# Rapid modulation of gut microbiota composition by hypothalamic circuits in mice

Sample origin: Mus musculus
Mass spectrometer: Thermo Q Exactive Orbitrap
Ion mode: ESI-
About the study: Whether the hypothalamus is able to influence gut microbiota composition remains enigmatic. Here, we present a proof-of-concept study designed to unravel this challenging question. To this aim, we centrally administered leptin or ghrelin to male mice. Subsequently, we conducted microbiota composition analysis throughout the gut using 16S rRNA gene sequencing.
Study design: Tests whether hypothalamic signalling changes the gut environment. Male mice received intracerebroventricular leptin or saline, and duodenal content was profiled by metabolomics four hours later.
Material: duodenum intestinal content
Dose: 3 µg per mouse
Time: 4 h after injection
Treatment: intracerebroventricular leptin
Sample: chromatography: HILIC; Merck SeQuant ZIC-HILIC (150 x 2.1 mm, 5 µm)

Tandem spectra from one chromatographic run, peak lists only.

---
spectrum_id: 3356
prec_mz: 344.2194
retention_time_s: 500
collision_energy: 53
mz: [59.083, 74.025, 91.989, 91.995, 97.033, 147.047, 152.176, 164.073, 300.193, 344.221]
intensity: [0.33, 0.59, 1.00, 0.51, 0.37, 0.94, 0.38, 0.75, 0.53, 0.60]

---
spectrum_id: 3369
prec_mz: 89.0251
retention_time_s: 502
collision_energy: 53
mz: [50.299, 53.689, 57.721, 64.932, 71.014, 72.140, 89.025]
intensity: [0.02, 0.02, 0.02, 0.02, 0.05, 0.02, 1.00]

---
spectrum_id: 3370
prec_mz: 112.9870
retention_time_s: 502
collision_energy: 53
mz: [53.590, 56.683, 61.683, 68.996, 71.580, 92.655, 104.079]
intensity: [0.03, 0.03, 0.03, 1.00, 0.03, 0.03, 0.03]

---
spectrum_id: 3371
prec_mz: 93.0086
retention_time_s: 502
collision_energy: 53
mz: [52.944, 70.653]
intensity: [0.91, 1.00]

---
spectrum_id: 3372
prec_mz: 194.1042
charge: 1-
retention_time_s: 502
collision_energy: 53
mz: [53.923, 59.014, 71.014, 91.988, 91.993, 97.069, 173.080]
intensity: [0.72, 1.00, 0.81, 0.91, 0.81, 0.74, 0.84]

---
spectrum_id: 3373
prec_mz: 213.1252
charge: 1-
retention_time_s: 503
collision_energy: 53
mz: [58.007, 70.929, 91.993, 169.137, 180.079, 188.086, 195.098, 213.126]
intensity: [0.14, 0.15, 0.99, 0.27, 0.16, 0.23, 0.21, 1.00]

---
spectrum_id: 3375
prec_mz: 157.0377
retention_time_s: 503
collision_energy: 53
mz: [59.025, 75.881, 91.993, 97.005, 114.032, 139.888]
intensity: [0.24, 0.24, 0.36, 1.00, 0.61, 0.28]

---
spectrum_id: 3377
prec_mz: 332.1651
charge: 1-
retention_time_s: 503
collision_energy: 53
mz: [65.056, 70.964, 84.905, 128.105, 159.114]
intensity: [0.85, 0.86, 0.89, 0.84, 1.00]

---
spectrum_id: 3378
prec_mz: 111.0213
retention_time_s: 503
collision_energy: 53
mz: [51.359, 52.628, 61.419, 70.819, 77.968, 111.022]
intensity: [0.46, 0.50, 0.58, 0.51, 0.54, 1.00]

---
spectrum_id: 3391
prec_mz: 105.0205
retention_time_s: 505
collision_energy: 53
mz: [52.004, 59.014, 72.993, 105.021]
intensity: [0.16, 0.41, 0.36, 1.00]

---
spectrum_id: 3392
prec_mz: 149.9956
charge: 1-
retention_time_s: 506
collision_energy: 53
mz: [51.123, 52.965, 55.584, 74.181, 79.831, 83.495, 91.989, 124.231, 149.995]
intensity: [0.48, 0.52, 0.46, 0.46, 0.71, 0.45, 1.00, 0.55, 0.77]

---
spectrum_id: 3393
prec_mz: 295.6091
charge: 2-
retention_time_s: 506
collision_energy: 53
mz: [63.082, 64.685, 64.707, 67.281, 79.958, 80.966, 91.990, 96.961, 100.167, 250.566, 295.609, 468.922, 494.260, 564.994]
intensity: [0.02, 0.02, 0.02, 0.02, 0.60, 0.07, 0.03, 1.00, 0.02, 0.03, 0.07, 0.03, 0.15, 0.03]

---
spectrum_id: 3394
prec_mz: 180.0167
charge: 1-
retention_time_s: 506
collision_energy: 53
mz: [56.970, 73.051, 91.992, 92.985, 165.049]
intensity: [0.33, 0.44, 1.00, 0.67, 0.50]

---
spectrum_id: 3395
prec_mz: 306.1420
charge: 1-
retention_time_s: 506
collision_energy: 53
mz: [59.025, 71.025, 91.992, 97.005, 109.976, 114.032, 119.851]
intensity: [0.28, 0.25, 0.80, 1.00, 0.25, 0.41, 0.26]

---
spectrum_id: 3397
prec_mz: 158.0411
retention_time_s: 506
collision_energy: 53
mz: [85.940, 91.992, 98.009, 139.928]
intensity: [0.27, 1.00, 0.47, 0.32]

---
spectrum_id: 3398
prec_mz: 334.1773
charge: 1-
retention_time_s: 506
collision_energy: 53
mz: [54.950, 85.073, 91.991, 152.093, 166.111]
intensity: [0.62, 0.73, 1.00, 0.76, 0.72]

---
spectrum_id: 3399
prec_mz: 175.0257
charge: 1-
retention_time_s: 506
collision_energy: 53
mz: [79.913, 87.010, 91.990, 112.954, 132.952]
intensity: [0.32, 1.00, 0.66, 0.31, 0.33]

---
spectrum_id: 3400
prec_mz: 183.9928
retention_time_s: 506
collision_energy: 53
mz: [68.996, 69.999, 76.091, 92.973, 112.987]
intensity: [1.00, 0.42, 0.12, 0.13, 0.17]

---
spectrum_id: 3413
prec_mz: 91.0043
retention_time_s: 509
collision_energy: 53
mz: [57.171]
intensity: [1.00]

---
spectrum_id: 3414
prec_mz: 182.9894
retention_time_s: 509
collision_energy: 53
mz: [68.996, 112.987]
intensity: [1.00, 0.26]

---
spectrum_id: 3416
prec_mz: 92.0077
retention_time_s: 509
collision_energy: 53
mz: [65.757, 72.598, 77.444, 84.716, 86.202]
intensity: [0.92, 1.00, 0.86, 0.90, 0.94]

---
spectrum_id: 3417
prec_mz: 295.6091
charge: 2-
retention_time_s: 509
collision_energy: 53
mz: [79.958, 80.966, 96.961, 106.982, 124.009, 162.982, 170.911, 295.610, 356.116, 382.689, 494.258, 495.262, 550.650, 584.880]
intensity: [0.67, 0.07, 1.00, 0.06, 0.02, 0.02, 0.02, 0.04, 0.02, 0.02, 0.12, 0.06, 0.03, 0.02]

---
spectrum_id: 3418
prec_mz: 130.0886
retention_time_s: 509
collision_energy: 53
mz: [55.635, 83.155, 91.990, 96.394, 106.506, 113.137, 130.089]
intensity: [0.07, 0.08, 0.11, 0.11, 0.09, 0.08, 1.00]

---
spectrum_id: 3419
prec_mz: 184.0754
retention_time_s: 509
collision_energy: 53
mz: [68.996, 69.999, 91.991, 112.987, 155.908, 170.796]
intensity: [1.00, 0.40, 0.46, 0.09, 0.08, 0.08]

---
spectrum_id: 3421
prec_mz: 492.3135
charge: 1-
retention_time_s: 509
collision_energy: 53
mz: [74.666, 75.412, 95.166, 255.046]
intensity: [0.85, 0.82, 0.94, 1.00]

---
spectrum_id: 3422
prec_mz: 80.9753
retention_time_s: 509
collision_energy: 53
mz: [54.081, 58.515]
intensity: [0.93, 1.00]

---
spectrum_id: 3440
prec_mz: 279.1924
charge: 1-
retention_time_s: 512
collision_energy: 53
mz: [51.044, 91.989, 91.995, 103.054, 130.089, 219.798, 228.096, 243.293]
intensity: [0.09, 0.28, 0.11, 0.08, 1.00, 0.10, 0.09, 0.10]

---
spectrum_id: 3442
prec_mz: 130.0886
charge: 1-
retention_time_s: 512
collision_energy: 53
mz: [56.321, 58.232, 58.581, 65.630, 66.128, 74.945, 86.169]
intensity: [0.86, 0.92, 1.00, 0.88, 0.83, 0.91, 0.94]

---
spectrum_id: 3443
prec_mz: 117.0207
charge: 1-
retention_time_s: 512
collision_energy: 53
mz: [59.014, 79.090, 91.989, 91.994]
intensity: [0.95, 0.46, 1.00, 0.48]

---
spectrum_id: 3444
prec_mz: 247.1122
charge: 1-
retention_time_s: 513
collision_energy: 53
mz: [56.053, 91.988, 91.993, 217.011, 219.749, 247.113]
intensity: [0.33, 0.44, 0.49, 0.45, 0.48, 1.00]

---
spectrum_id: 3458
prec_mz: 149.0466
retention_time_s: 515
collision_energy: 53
mz: [59.014, 59.930, 64.085, 69.978, 71.014, 91.988, 91.993, 149.048]
intensity: [1.00, 0.37, 0.42, 0.37, 0.53, 0.59, 0.87, 0.57]

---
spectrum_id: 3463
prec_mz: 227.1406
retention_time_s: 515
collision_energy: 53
mz: [52.055, 64.942, 91.992, 98.128, 114.057, 227.141]
intensity: [0.29, 0.29, 1.00, 0.34, 0.70, 0.87]

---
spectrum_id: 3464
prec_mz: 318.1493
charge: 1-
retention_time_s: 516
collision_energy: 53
mz: [59.885, 75.140, 91.991, 236.875, 274.587, 318.150]
intensity: [0.39, 0.34, 0.63, 0.38, 0.37, 1.00]

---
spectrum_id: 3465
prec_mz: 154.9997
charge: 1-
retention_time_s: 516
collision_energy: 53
mz: [52.199, 55.019, 81.819, 86.728, 114.539]
intensity: [0.23, 1.00, 0.28, 0.36, 0.28]

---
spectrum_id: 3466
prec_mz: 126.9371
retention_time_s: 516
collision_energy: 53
mz: [82.947, 88.087, 89.063, 91.990, 105.036]
intensity: [1.00, 0.14, 0.14, 0.16, 0.12]

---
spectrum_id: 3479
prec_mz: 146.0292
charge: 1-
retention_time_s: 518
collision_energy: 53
mz: [79.967, 90.991, 91.991, 120.109]
intensity: [0.56, 0.60, 1.00, 0.54]

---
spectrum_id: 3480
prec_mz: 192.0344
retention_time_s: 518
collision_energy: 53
mz: [58.249, 62.355, 69.450, 74.915, 91.992, 108.311, 164.667]
intensity: [0.36, 0.38, 0.40, 0.37, 1.00, 0.37, 0.46]

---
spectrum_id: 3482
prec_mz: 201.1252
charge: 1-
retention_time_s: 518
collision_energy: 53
mz: [54.961, 91.993, 130.089, 148.936, 157.136, 177.095, 185.035, 192.909, 201.126]
intensity: [0.09, 0.23, 0.28, 0.12, 0.33, 0.11, 0.12, 0.13, 1.00]

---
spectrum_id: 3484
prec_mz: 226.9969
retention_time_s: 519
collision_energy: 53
mz: [62.955, 91.993, 102.980, 112.990, 197.989, 216.223]
intensity: [0.36, 1.00, 0.41, 0.45, 0.49, 0.44]

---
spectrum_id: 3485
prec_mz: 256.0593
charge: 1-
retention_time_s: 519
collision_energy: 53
mz: [64.643, 106.677, 109.931, 141.446, 150.384, 192.390, 196.791]
intensity: [0.89, 0.99, 0.83, 1.00, 0.99, 0.99, 0.96]

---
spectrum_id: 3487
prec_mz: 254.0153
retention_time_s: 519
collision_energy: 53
mz: [51.253, 53.863, 54.133, 57.288, 61.988, 84.688, 91.992, 97.348, 167.206]
intensity: [0.05, 0.05, 0.04, 0.05, 1.00, 0.05, 0.06, 0.05, 0.06]

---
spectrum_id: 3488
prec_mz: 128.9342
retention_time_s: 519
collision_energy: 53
mz: [50.065, 84.944, 87.941, 109.099]
intensity: [0.27, 1.00, 0.30, 0.35]

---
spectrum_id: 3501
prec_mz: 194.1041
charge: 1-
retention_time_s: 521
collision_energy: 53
mz: [60.919, 60.944, 78.368, 93.047, 130.487, 178.489]
intensity: [0.52, 0.52, 0.46, 1.00, 0.51, 0.68]

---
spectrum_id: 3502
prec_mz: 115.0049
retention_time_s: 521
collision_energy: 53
mz: [50.003, 51.833, 53.820, 56.455, 60.417, 71.014, 91.992, 95.621]
intensity: [0.45, 0.43, 0.37, 0.50, 0.51, 1.00, 0.76, 0.58]

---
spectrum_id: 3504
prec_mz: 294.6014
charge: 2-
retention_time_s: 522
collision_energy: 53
mz: [62.640, 79.958, 80.966, 83.056, 86.940, 91.992, 96.371, 96.961, 97.133, 98.232, 106.982, 107.053, 480.429, 492.243]
intensity: [0.04, 0.58, 0.07, 0.04, 0.04, 0.25, 0.04, 1.00, 0.04, 0.04, 0.07, 0.04, 0.05, 0.24]

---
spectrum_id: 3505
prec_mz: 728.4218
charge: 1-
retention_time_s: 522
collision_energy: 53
mz: [84.994, 89.063, 91.990, 95.026, 111.884, 125.144, 127.090, 130.089, 242.189, 268.979, 557.898, 728.420]
intensity: [0.16, 0.16, 0.34, 0.31, 0.16, 0.14, 0.17, 0.45, 0.18, 0.17, 0.19, 1.00]

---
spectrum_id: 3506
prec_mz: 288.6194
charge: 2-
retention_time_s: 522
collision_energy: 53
mz: [54.355, 55.482, 63.786, 64.804, 79.958, 80.966, 86.694, 91.990, 95.650, 120.440, 125.579, 279.791, 340.112, 496.276]
intensity: [0.11, 0.13, 0.13, 0.12, 0.80, 1.00, 0.15, 0.52, 0.13, 0.12, 0.13, 0.13, 0.13, 0.67]

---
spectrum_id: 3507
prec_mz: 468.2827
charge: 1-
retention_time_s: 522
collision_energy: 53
mz: [66.035, 85.872, 91.991, 114.058, 139.930, 207.056, 224.924, 245.146, 256.935, 468.284]
intensity: [0.18, 0.14, 0.24, 1.00, 0.16, 0.19, 0.19, 0.17, 0.17, 0.67]

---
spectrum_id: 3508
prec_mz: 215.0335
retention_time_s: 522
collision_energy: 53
mz: [59.913, 75.106, 91.988, 168.023, 180.799]
intensity: [0.88, 0.91, 0.85, 0.96, 1.00]

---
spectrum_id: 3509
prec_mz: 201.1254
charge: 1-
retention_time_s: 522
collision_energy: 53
mz: [91.990, 99.970, 118.909, 119.008]
intensity: [1.00, 0.32, 0.37, 0.36]

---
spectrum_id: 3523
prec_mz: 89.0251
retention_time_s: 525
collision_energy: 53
mz: [70.080, 71.014, 87.010, 89.025]
intensity: [0.01, 0.03, 0.03, 1.00]

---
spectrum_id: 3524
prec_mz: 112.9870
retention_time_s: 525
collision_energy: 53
mz: [61.900, 68.996, 91.989, 112.987]
intensity: [0.01, 1.00, 0.05, 0.03]

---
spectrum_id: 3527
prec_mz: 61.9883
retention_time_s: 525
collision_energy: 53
mz: [61.988]
intensity: [1.00]

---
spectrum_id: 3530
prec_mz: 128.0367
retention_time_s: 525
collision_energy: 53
mz: [86.736, 91.992, 93.253, 128.037]
intensity: [0.11, 0.19, 0.10, 1.00]

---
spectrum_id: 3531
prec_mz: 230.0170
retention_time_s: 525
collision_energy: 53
mz: [61.988, 68.996, 69.009, 69.999, 91.989, 91.994, 96.021, 101.139, 112.987, 113.991, 124.016, 125.926, 167.022]
intensity: [0.71, 0.87, 0.17, 0.34, 0.19, 0.13, 0.11, 0.09, 0.21, 0.21, 0.27, 0.09, 1.00]

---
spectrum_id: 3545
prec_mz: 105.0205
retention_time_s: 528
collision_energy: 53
mz: [59.014, 72.993, 75.009, 105.021]
intensity: [0.32, 0.55, 0.27, 1.00]

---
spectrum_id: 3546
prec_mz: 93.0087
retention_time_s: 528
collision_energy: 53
mz: [53.858, 59.145, 77.265, 84.033]
intensity: [0.94, 0.95, 1.00, 0.99]

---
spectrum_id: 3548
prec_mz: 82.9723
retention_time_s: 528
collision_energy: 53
mz: [53.160, 66.959, 73.002, 79.177]
intensity: [0.51, 1.00, 0.44, 0.55]

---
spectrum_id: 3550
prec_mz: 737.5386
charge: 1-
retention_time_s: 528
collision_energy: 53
mz: [78.959, 91.992, 168.044, 687.547, 737.541]
intensity: [1.00, 0.02, 0.03, 0.02, 0.02]

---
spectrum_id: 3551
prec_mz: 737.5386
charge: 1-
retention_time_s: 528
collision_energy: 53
mz: [78.960, 168.044, 688.548]
intensity: [1.00, 0.02, 0.03]

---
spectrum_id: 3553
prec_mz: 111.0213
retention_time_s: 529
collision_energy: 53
mz: [50.129, 69.879, 80.188, 81.454, 91.992, 96.679, 111.021]
intensity: [0.25, 0.30, 0.29, 0.26, 0.77, 0.28, 1.00]

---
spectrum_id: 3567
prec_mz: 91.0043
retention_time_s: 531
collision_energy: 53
mz: [61.506, 63.057, 69.706]
intensity: [0.88, 1.00, 0.92]

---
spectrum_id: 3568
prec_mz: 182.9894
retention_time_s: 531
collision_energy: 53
mz: [68.996, 112.987]
intensity: [1.00, 0.25]

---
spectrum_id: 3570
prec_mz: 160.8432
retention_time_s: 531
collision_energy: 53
mz: [58.121, 69.689, 78.096, 160.844]
intensity: [0.01, 0.01, 0.02, 1.00]

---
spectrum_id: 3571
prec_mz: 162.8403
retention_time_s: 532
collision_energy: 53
mz: [51.195, 57.764, 60.561, 73.695, 76.530, 82.234, 87.253, 91.989, 97.720, 108.347, 109.737, 120.183, 157.943, 162.841]
intensity: [0.02, 0.02, 0.02, 0.02, 0.02, 0.02, 0.02, 0.02, 0.02, 0.02, 0.02, 0.02, 0.02, 1.00]

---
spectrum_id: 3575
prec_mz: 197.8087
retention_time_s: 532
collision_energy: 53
mz: [59.961, 91.991, 160.843, 162.841, 197.809]
intensity: [0.07, 0.09, 0.37, 1.00, 0.36]

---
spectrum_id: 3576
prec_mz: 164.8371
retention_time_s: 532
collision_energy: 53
mz: [52.051, 67.888, 90.981, 91.992, 117.979, 143.169, 164.838]
intensity: [0.06, 0.08, 0.08, 0.17, 0.09, 0.09, 1.00]

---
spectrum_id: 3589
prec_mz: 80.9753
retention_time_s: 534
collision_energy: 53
mz: [72.817, 75.784, 78.421, 79.177]
intensity: [0.97, 0.85, 0.92, 1.00]

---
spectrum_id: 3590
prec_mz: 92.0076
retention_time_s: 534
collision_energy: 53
mz: [62.010, 71.065, 88.879]
intensity: [1.00, 0.91, 0.96]

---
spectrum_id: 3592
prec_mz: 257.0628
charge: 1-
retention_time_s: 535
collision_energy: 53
mz: [57.971, 69.813, 91.993, 118.351, 123.606, 185.583]
intensity: [0.30, 0.37, 1.00, 0.43, 0.36, 0.44]

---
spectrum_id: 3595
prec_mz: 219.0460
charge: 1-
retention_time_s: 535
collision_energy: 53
mz: [68.996, 72.038, 91.992, 112.987]
intensity: [1.00, 0.05, 0.15, 0.14]

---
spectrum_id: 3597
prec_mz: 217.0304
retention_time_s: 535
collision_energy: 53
mz: [86.886, 91.990, 118.970, 177.074, 181.073]
intensity: [0.29, 1.00, 0.31, 0.28, 0.41]

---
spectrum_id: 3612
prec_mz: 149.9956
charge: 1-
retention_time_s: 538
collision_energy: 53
mz: [58.970, 91.988, 91.994, 98.102, 106.006, 149.996]
intensity: [0.36, 0.82, 1.00, 0.48, 0.50, 0.53]

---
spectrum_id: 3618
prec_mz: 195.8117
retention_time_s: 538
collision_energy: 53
mz: [61.937, 91.992, 160.843, 195.812]
intensity: [0.06, 0.11, 1.00, 0.31]

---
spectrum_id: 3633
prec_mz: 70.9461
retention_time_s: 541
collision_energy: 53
mz: [66.984, 67.569]
intensity: [0.84, 1.00]

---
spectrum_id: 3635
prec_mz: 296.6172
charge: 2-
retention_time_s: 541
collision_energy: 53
mz: [79.958, 80.966, 91.991, 95.953, 96.961, 106.982, 124.009, 296.617, 496.274]
intensity: [0.71, 0.07, 0.01, 0.02, 1.00, 0.05, 0.03, 0.20, 0.20]

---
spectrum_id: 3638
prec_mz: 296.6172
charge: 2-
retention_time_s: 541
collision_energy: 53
mz: [79.958, 80.966, 91.991, 95.953, 96.961, 106.982, 124.009, 296.617, 496.275, 497.277]
intensity: [0.69, 0.07, 0.01, 0.03, 1.00, 0.06, 0.03, 0.15, 0.14, 0.07]

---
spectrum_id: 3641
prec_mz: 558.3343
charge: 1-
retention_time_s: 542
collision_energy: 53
mz: [78.960, 79.958, 81.954, 91.988, 91.995, 96.961, 152.998, 168.044, 224.070, 266.728, 282.253, 283.264, 284.268, 509.346]
intensity: [1.00, 0.16, 0.02, 0.05, 0.04, 0.23, 0.02, 0.03, 0.03, 0.02, 0.02, 0.17, 0.37, 0.20]

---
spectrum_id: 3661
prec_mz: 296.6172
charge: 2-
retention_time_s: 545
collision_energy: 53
mz: [79.958, 80.958, 80.966, 81.954, 95.953, 96.961, 97.960, 98.957, 98.965, 106.982, 124.009, 496.274, 497.278, 498.275]
intensity: [0.71, 0.02, 0.06, 0.10, 0.02, 1.00, 0.02, 0.15, 0.02, 0.06, 0.03, 0.05, 0.13, 0.06]

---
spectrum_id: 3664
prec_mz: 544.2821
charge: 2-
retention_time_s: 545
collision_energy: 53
mz: [78.959, 79.958, 80.966, 91.992, 95.953, 96.961, 106.982, 124.009, 269.249, 296.617, 496.274, 544.283]
intensity: [0.03, 0.61, 0.06, 0.03, 0.03, 1.00, 0.07, 0.04, 0.02, 0.27, 0.29, 0.15]

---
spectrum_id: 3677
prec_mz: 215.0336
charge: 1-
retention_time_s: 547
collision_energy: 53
mz: [59.014, 89.107, 90.886, 178.079, 191.066, 215.033]
intensity: [0.81, 0.51, 0.49, 0.53, 0.50, 1.00]

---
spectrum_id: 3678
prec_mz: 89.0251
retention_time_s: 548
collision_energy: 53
mz: [50.568, 51.596, 53.316, 71.014, 89.025]
intensity: [0.02, 0.01, 0.02, 0.05, 1.00]

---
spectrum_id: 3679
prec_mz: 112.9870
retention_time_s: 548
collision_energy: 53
mz: [52.616, 68.996, 75.296, 94.842, 112.988]
intensity: [0.01, 1.00, 0.01, 0.01, 0.02]

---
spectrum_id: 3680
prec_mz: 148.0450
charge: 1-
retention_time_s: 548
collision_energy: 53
mz: [50.615, 50.637, 54.221, 57.058, 78.170, 91.990]
intensity: [0.42, 0.41, 0.42, 0.49, 0.48, 1.00]

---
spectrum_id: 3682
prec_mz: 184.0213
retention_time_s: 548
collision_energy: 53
mz: [68.996, 69.999, 91.992, 113.991]
intensity: [1.00, 0.52, 0.49, 0.22]

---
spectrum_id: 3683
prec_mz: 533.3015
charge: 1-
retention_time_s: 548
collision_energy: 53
mz: [73.057, 78.959, 140.071, 255.232, 256.237, 257.242, 481.312, 533.306]
intensity: [0.03, 1.00, 0.03, 0.17, 0.38, 0.04, 0.19, 0.17]

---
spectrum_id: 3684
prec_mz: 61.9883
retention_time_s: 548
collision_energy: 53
mz: [61.988]
intensity: [1.00]

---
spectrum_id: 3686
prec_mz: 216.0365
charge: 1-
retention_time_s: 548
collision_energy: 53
mz: [70.006, 82.414, 86.924, 91.993, 139.557]
intensity: [0.94, 0.93, 0.97, 1.00, 0.87]

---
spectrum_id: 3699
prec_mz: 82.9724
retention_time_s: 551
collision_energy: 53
mz: [62.921, 66.959, 74.006]
intensity: [0.23, 1.00, 0.24]

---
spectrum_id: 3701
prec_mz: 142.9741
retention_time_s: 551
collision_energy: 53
mz: [52.409, 53.972, 57.949, 59.265, 72.943, 76.492, 82.448, 97.739, 101.712, 112.306, 114.187, 121.550]
intensity: [0.36, 0.35, 0.34, 0.38, 1.00, 0.35, 0.44, 0.36, 0.41, 0.42, 0.38, 0.49]

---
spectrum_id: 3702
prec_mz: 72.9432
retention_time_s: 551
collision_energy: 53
mz: [51.588, 56.218, 61.319, 70.102]
intensity: [0.90, 0.95, 1.00, 0.92]
